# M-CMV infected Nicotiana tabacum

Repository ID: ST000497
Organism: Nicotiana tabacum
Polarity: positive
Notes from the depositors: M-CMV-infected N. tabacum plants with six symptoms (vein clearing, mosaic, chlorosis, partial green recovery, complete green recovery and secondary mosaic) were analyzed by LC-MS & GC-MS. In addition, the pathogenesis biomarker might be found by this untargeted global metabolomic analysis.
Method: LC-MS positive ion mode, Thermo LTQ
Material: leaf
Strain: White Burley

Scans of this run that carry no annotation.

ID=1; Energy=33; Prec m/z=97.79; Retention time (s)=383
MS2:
97.93 [100]
68.93 [2]
54.95 [1]
//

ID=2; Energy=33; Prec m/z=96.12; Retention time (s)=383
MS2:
95.93 [100]
94.95 [92]
//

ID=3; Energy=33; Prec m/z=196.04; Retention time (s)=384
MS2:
163.87 [100]
181.90 [4]
//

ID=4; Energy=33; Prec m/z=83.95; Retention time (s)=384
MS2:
83.82 [100]
54.96 [1]
//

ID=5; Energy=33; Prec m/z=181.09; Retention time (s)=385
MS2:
134.01 [100]
132.97 [62]
163.02 [32]
134.95 [24]
148.83 [17]
161.90 [6]
132.00 [5]
163.98 [4]
//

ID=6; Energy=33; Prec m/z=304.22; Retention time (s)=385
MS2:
287.06 [100]
286.46 [48]
199.06 [26]
//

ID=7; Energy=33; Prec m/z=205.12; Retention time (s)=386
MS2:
187.00 [100]
186.00 [62]
170.14 [27]
169.14 [12]
188.08 [6]
//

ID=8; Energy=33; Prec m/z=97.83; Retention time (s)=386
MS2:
97.98 [100]
69.05 [1]
54.96 [1]
70.01 [1]
//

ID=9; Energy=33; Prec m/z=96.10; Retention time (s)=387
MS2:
94.94 [100]
95.92 [92]
//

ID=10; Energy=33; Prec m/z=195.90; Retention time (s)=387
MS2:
163.87 [100]
163.05 [4]
181.68 [4]
//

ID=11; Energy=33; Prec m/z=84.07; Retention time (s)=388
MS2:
83.87 [100]
//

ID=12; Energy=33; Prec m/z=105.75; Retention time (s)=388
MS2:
105.85 [100]
87.89 [9]
88.98 [6]
72.96 [5]
86.90 [4]
59.85 [3]
57.87 [2]
76.99 [1]
77.97 [1]
73.96 [1]
//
